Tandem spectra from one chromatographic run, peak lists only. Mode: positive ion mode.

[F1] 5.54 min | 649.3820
strong (>30%): 100.112 162.111 333.706 334.208 448.786 600.881 601.379 636.405 646.396 649.383
medium (5-30%): 468.298 504.844 645.405 645.902

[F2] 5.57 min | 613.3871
strong (>30%): 441.280 455.297 595.379
medium (5-30%): 349.236 381.256 425.285 426.291 442.285 443.297 456.299 473.306 474.304 603.880 613.393

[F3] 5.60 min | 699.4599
strong (>30%): 699.465
weak (<5%): 137.096 147.120 159.090 227.201 305.200 333.202 365.219 377.238 455.297 499.379 667.443 669.451 697.440

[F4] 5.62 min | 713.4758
strong (>30%): 713.479
medium (5-30%): 557.364 558.368
weak (<5%): 365.236 441.286 499.323 500.326 501.336 527.354 541.373 571.381 572.383 573.396 681.457

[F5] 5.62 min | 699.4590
strong (>30%): 699.464
weak (<5%): 109.102 145.105 177.056 224.164 331.188 365.224 365.733 409.254 443.921 512.376 544.388 559.278 697.443

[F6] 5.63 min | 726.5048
strong (>30%): 726.508
medium (5-30%): 403.244 497.344 513.337 539.346 541.375 557.361 571.381 711.464 723.456 724.449 724.465 724.486 724.925

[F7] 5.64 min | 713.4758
strong (>30%): 713.479
medium (5-30%): 499.321 557.364 558.368 571.378
weak (<5%): 327.230 469.317 497.344 500.323 541.370 542.380 559.365 572.383 573.397

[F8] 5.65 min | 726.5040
strong (>30%): 726.511
medium (5-30%): 211.097 359.215 497.349 513.335 557.369 558.371 571.383 572.372 572.404 589.381 711.467 724.418 724.506

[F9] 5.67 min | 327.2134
strong (>30%): 327.215
medium (5-30%): 107.090 131.085 136.118 155.082 159.077 166.075 168.062 188.155 227.955 260.709 265.251 285.284 293.207

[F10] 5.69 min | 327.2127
strong (>30%): 327.213
medium (5-30%): 123.100 150.135 212.089 269.221 280.147
weak (<5%): 173.130

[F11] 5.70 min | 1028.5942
strong (>30%): 1028.602
medium (5-30%): 539.351 644.366
weak (<5%): 339.163 629.453 651.410 703.358

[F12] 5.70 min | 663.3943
strong (>30%): 345.239 663.401
medium (5-30%): 100.113 144.101 162.111 292.185 327.228 343.217 346.243 517.287 624.126 625.116 660.104 661.093

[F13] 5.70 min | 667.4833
strong (>30%): 345.240
medium (5-30%): 327.232 346.243 349.198 513.335 664.405 667.493
weak (<5%): 347.138 347.246 499.320 531.352 663.903 664.910 665.451

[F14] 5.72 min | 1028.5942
strong (>30%): 1028.604
medium (5-30%): 252.039 253.838 463.231 493.260 495.272 517.577 536.340
weak (<5%): 355.240 367.229 581.274 662.106 703.363 743.469

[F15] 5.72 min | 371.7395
strong (>30%): 371.743
medium (5-30%): 135.083 151.148 185.103 203.112 217.115 221.131 221.163 238.108 253.164 310.269 337.191 355.198 369.200

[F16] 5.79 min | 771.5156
strong (>30%): 771.524
medium (5-30%): 143.085 227.199 327.230 328.225 328.253 387.252 393.239 403.246 404.250 407.276 714.476 767.474 769.502

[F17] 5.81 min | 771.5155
strong (>30%): 771.521
medium (5-30%): 227.198 327.230 358.201 387.241 399.212 407.198 615.406 616.399 739.489 767.485 768.477 769.467 769.529

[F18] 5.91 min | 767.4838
strong (>30%): 327.230 386.242 387.251 403.242 615.412 629.425 767.474
medium (5-30%): 138.098 169.105 227.205 388.254 389.258 401.228 557.386

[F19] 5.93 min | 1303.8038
strong (>30%): 300.178 308.196 496.337 1303.806
medium (5-30%): 100.110 144.101 183.100 299.171 307.187 390.239 393.242 394.246 395.253 523.326

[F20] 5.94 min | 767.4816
strong (>30%): 327.230 387.247 403.244 767.471
medium (5-30%): 137.057 151.111 241.183 321.175 375.216 404.258 415.264 574.240 594.237 765.448

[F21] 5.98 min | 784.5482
strong (>30%): 784.553
weak (<5%): 318.155 325.210 386.260 401.225 403.242 407.271 417.222 615.409 617.400 629.423 630.414 754.540 782.531

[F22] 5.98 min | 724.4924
strong (>30%): 724.496
medium (5-30%): 161.094 359.182 359.213 361.239 387.247 497.350 557.363 571.385 589.393 692.467 694.480 712.451 721.411

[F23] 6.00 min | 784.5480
strong (>30%): 784.553
weak (<5%): 184.073 371.179 385.243 386.239 403.246 419.239 599.403 615.407 629.433 630.424 754.540 781.502 782.534

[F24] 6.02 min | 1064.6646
strong (>30%): 1064.674
weak (<5%): 114.061 263.182 277.066 291.199 436.275 541.325 570.843 715.385 842.219 871.895 1043.682 1043.697 1044.683

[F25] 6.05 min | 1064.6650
strong (>30%): 1064.673
weak (<5%): 131.092 176.068 193.025 347.079 395.259 539.352 549.356 550.252 608.743 1043.683 1044.681 1061.412 1062.616

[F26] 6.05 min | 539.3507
strong (>30%): 325.163 537.344 539.354
medium (5-30%): 185.152 211.094 253.154 276.147 326.168 385.727 426.234 505.258 507.514 523.214 537.271

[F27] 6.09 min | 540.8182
strong (>30%): 325.162 540.825
medium (5-30%): 185.151 193.082 227.203 237.182 326.163 340.199 344.712 391.723 414.738 489.499 526.819 537.346

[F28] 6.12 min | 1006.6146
strong (>30%): 134.096 212.165 353.244 385.270 546.354 622.362 877.542 878.547
medium (5-30%): 291.170 332.197 386.273 493.279 547.356 623.365

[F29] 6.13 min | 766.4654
strong (>30%): 766.473
medium (5-30%): 123.082 135.076 169.122 327.231 328.241 368.257 387.248 388.257 403.244 432.319 508.338 522.784 764.444

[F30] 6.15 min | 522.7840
strong (>30%): 522.789
medium (5-30%): 134.096 213.165 259.120 310.165 330.655 331.160 335.192 339.665 344.198 443.221
weak (<5%): 321.652 450.234 465.299

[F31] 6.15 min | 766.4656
strong (>30%): 766.473
medium (5-30%): 327.221 387.251 388.253 392.225 493.237 522.781 523.299 764.452
weak (<5%): 222.158 406.320 596.280 618.785 752.866

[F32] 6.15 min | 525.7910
strong (>30%): 522.788 523.289 523.792 525.796
medium (5-30%): 119.085 134.096 239.144 326.693 330.661 331.161 339.666 443.220 451.235 509.322

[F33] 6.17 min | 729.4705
strong (>30%): 557.366 558.370 571.381 729.476
medium (5-30%): 465.323 497.343 499.325 513.339 541.371 572.385 573.388 589.392 711.465 712.470

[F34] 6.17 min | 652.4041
strong (>30%): 100.112 162.113 292.190 333.707 334.209 448.783 601.386 636.392 652.410
medium (5-30%): 291.192 327.228 449.291 600.877 637.384

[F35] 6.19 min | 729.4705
strong (>30%): 557.366 571.383 711.469 729.477
medium (5-30%): 465.320 497.344 513.337 541.368 558.371 572.384 573.387 589.389 590.394 712.469

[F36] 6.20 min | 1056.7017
strong (>30%): 325.162 539.354 540.358 1056.698
medium (5-30%): 283.199 326.158 395.264 549.358 564.373 775.533 1042.679 1043.692 1043.749 1044.695

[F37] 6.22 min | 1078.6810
strong (>30%): 1078.687
weak (<5%): 128.963 328.105 345.218 383.219 539.364 540.342 593.285 663.835 715.415 729.288 754.755 1050.732 1058.732

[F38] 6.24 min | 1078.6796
strong (>30%): 1078.687
weak (<5%): 267.172 327.234 398.259 407.697 415.168 493.274 695.356 713.436 719.397 719.439 1056.701 1057.708 1074.746

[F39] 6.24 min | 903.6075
strong (>30%): 325.162 539.356 540.357
medium (5-30%): 326.166 541.363
weak (<5%): 155.066 194.085 407.272 408.272 539.237 540.208 541.307 542.364 589.834

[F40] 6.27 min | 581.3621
strong (>30%): 581.367
medium (5-30%): 207.102 252.140 286.056 295.221 384.246 384.278 391.723 524.195 530.809 537.751 566.241 578.843 579.273

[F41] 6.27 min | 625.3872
strong (>30%): 625.391
medium (5-30%): 141.053 147.085 166.072 200.099 235.067 250.060 263.157 265.147 307.148 462.260 479.723 521.244 548.346

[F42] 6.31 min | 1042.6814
strong (>30%): 381.250 395.267 1042.692
medium (5-30%): 142.086 185.141 213.160 265.190 267.170 268.164 283.197 549.365 607.413 662.452 663.446

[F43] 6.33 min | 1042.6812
strong (>30%): 268.164 381.249 395.266 398.263 549.365 1042.692
medium (5-30%): 114.055 168.101 267.170 283.200 550.368 551.362 607.412 662.457

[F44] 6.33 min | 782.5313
strong (>30%): 782.537
medium (5-30%): 101.061 303.140 387.238 395.279 417.225 425.393 463.257 615.408 629.428 699.470 750.507 769.494 780.454

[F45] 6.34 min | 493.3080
strong (>30%): 493.314
medium (5-30%): 171.191 184.072 203.107 239.124 275.214 285.170 299.212 333.255 435.180
weak (<5%): 142.060 491.162

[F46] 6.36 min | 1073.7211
strong (>30%): 282.180 395.265 549.374 662.448 1056.706 1057.710 1058.715
medium (5-30%): 296.202 398.265 410.284 508.343 547.827 550.361 563.391

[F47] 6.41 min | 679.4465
strong (>30%): 315.193 387.249
medium (5-30%): 316.198 317.207 318.207 319.221 327.229 328.238 349.161 388.253 583.403 670.863
weak (<5%): 359.179 389.306

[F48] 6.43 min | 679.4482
strong (>30%): 315.193 327.228 387.250
medium (5-30%): 316.197 317.207 318.247 328.233 385.230 388.255 462.684 536.281 679.452
weak (<5%): 185.133 229.149

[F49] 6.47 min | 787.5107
strong (>30%): 615.404 629.424 630.426 787.517
medium (5-30%): 523.362 539.355 599.414 616.413 631.421 647.435 648.435 699.461 769.504 770.507

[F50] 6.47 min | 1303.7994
strong (>30%): 1303.811
medium (5-30%): 144.101 162.112 300.180 307.193 308.196 343.224 390.242 393.235 394.243 395.254 491.304 492.309 523.327

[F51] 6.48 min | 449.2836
strong (>30%): 449.286
medium (5-30%): 133.067 137.095 178.132 187.049 199.096 227.142 281.126 317.190 326.265 384.263 428.347 430.275 447.249

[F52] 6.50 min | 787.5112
strong (>30%): 615.407 616.407 629.423 630.426 787.515
medium (5-30%): 523.362 555.384 571.379 599.409 600.411 631.431 647.434 769.508 770.505

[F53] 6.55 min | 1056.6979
strong (>30%): 395.263 1056.705
medium (5-30%): 168.103 267.168 282.180 283.199 296.196 298.212 396.268 539.354 549.364 662.446 663.453 775.528

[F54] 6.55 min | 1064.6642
strong (>30%): 1064.670
weak (<5%): 140.107 267.172 396.262 409.280 539.363 540.365 547.824 567.259 1042.684 1044.714 1045.692

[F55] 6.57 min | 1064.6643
strong (>30%): 1064.669
medium (5-30%): 540.831
weak (<5%): 213.161 299.223 395.235 489.705 539.355 540.334 540.400 541.830 548.822 663.459 1044.680 1062.768

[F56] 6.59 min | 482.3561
strong (>30%): 482.359
medium (5-30%): 104.107 124.998 184.073 185.079 243.173 248.123 285.219 293.964 329.138 340.287 349.268 445.219 479.160

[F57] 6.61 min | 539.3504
strong (>30%): 325.162 537.338 539.355
medium (5-30%): 155.064 199.054 323.150
weak (<5%): 168.099 173.884 193.082 193.128 211.095 211.147 273.058 326.162

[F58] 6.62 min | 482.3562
strong (>30%): 482.361
medium (5-30%): 104.107 109.100 125.000 184.073 305.186 327.237 401.199
weak (<5%): 133.104 285.170 345.234 445.222 479.172 480.180

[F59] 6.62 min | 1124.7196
strong (>30%): 1124.727
medium (5-30%): 186.111 412.279 413.291 548.332 650.624 1104.700 1121.688 1122.715
weak (<5%): 398.252 684.428 1080.643 1094.664

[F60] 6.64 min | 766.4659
strong (>30%): 766.472
medium (5-30%): 370.172 547.831 764.451
weak (<5%): 135.990 282.148 342.135 401.245 450.226 483.251 504.772 540.826 547.191 548.331

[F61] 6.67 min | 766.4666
strong (>30%): 766.472
medium (5-30%): 150.865 312.169 323.098 359.195 367.215 479.224 570.865 764.449
weak (<5%): 233.119 383.279 387.242 493.228 764.388

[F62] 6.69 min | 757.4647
strong (>30%): 757.474
medium (5-30%): 171.136 284.231 298.235 357.204 447.937 460.279 547.861 548.329 589.829 615.415 627.407 629.434 753.324

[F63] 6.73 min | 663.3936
strong (>30%): 663.399
medium (5-30%): 133.088 162.113 177.116 198.108 211.097 269.184 292.697 333.702 566.835 567.335 567.822 600.865 637.429

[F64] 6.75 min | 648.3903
strong (>30%): 100.112 162.112 292.187 293.190 333.707 504.341 593.873 600.880 636.397 636.900 645.397 645.904
medium (5-30%): 308.197 343.224

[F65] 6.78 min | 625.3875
strong (>30%): 625.392
weak (<5%): 183.103 184.074 287.132 310.269 317.215 327.194 358.246 375.187 494.188 508.621 580.387 622.451 623.393

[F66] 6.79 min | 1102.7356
strong (>30%): 412.281 578.388
medium (5-30%): 186.112 299.199 338.243 413.286 579.389 623.414 691.469 692.463 749.513 750.511 751.524 1102.750

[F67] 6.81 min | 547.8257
strong (>30%): 547.830
medium (5-30%): 168.103 183.148 196.133 211.150 227.174 231.137 338.247 392.732 393.241 412.282 447.264 469.289 545.339

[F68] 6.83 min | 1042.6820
strong (>30%): 395.264 1042.691
medium (5-30%): 114.054 168.104 213.159 267.170 282.177 283.199 298.211 396.266 549.362 550.368 662.444 830.531

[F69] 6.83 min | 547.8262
strong (>30%): 547.831
medium (5-30%): 140.107 168.104 186.114 196.138 272.122 343.207 379.733 392.741 412.276 420.746 505.268 544.314 545.335

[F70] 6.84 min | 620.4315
strong (>30%): 620.435
medium (5-30%): 133.084 147.083 169.126 178.095 184.074 195.145 233.192 277.215 307.169 603.409 604.417 606.432 617.364

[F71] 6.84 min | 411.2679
strong (>30%): 409.255 411.267
medium (5-30%): 156.039 170.052 177.091 211.094 221.116 226.229 240.132 281.131 290.168 393.274 396.309 408.749

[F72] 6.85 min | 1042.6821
strong (>30%): 395.265 549.360 1042.689
medium (5-30%): 114.054 168.101 183.113 267.168 282.181 283.201 298.210 396.267 550.360 662.443 761.512

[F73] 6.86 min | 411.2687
strong (>30%): 411.272
medium (5-30%): 92.065 156.040 169.044 186.113 225.105 240.131 246.119 269.134 281.136 382.719 393.264 395.287 409.251

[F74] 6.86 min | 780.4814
strong (>30%): 780.485
medium (5-30%): 370.172 778.484
weak (<5%): 263.172 342.172 417.228 419.229 462.251 482.368 483.255 521.729 540.844 564.364 622.301

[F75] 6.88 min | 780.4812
strong (>30%): 780.487
medium (5-30%): 778.471
weak (<5%): 172.147 191.041 247.168 370.171 393.278 474.089 484.267 493.244 540.824 548.340 556.811 763.483

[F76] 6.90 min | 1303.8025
strong (>30%): 1303.813
medium (5-30%): 144.102 198.111 298.165 299.171 300.178 307.189 308.198 390.237 394.243 395.251 490.291 491.297 523.321

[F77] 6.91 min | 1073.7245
strong (>30%): 395.263 1056.704
medium (5-30%): 114.057 168.104 267.169 282.182 298.212 547.830 548.334 549.357 662.450 1057.712 1058.705 1070.724

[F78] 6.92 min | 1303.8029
strong (>30%): 1303.813
medium (5-30%): 144.101 183.102 298.164 300.179 307.188 308.197 390.242 393.236 394.245 395.251 490.291 491.300 523.325

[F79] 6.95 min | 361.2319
strong (>30%): 361.236
medium (5-30%): 359.222
weak (<5%): 171.118 182.096 241.106 287.193 303.232 325.218 339.763

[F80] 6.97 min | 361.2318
strong (>30%): 361.235
medium (5-30%): 359.214
weak (<5%): 142.079 147.083 152.054 203.139 249.107 276.233 286.233 317.200 325.209 338.196 345.303

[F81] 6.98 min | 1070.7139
strong (>30%): 395.266 1056.707 1057.705
medium (5-30%): 282.180 283.199 409.280 547.836 548.334 549.373 662.445 775.536 1058.706 1067.694 1070.723

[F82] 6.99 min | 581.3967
strong (>30%): 581.403
medium (5-30%): 503.247 521.256 539.266 540.263
weak (<5%): 421.238 422.245 451.210 453.227 477.254 495.280 504.245 521.635 541.271

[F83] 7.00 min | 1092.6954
strong (>30%): 1092.703
weak (<5%): 334.218 398.253 547.819 548.824 556.820 572.826 627.428 1072.710 1073.757 1088.753 1089.696

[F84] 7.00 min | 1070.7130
strong (>30%): 395.266 549.365 1056.710 1057.705
medium (5-30%): 282.183 283.199 296.200 396.271 409.286 548.330 621.424 662.447 1058.707 1070.722

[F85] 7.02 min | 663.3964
strong (>30%): 162.112 663.402
medium (5-30%): 100.112 144.101 163.115 198.111 252.121 284.149 333.705 548.315 567.330 609.854 652.410 652.915

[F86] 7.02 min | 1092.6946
strong (>30%): 1092.701
medium (5-30%): 547.819 1070.734
weak (<5%): 159.810 357.172 391.721 401.183 548.338 570.814 640.714 690.408 782.423 1054.688 1056.697

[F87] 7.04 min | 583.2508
strong (>30%): 539.263 583.255
medium (5-30%): 407.223 421.235 447.926 478.248 494.261 495.275 503.242 510.223 521.257 540.267 565.253 581.403

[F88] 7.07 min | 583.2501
strong (>30%): 539.265 583.255
medium (5-30%): 317.206 438.200 451.214 477.268 495.275 503.246 504.247 510.221 521.259 540.267 541.272 581.380

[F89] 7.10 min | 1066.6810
strong (>30%): 1066.691
medium (5-30%): 156.103 168.096 267.170 281.185 338.246 395.265 409.280 547.838 549.372 563.379 662.450 775.535 1056.708

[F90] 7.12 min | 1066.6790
strong (>30%): 1066.690
medium (5-30%): 156.101 227.178 281.186 282.183 296.193 298.222 395.266 409.281 549.363 621.428 662.449 775.537 1056.700

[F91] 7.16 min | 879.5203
strong (>30%): 879.523
medium (5-30%): 145.106 187.092 227.201 247.084 351.234 381.172 541.377 547.825 548.329 632.750 663.919 671.390 875.589

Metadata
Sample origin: Cyanobacteria
MS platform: maXis
Preparation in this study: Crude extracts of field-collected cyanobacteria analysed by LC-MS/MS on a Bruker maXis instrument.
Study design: A crude extract library of field-collected marine cyanobacteria from Panama and the Red Sea, profiled by LC-MS/MS for natural product discovery. Each run is a different field collection, with no designed comparison between groups.
Material: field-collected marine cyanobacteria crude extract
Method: maXis LC-MS/MS
Title: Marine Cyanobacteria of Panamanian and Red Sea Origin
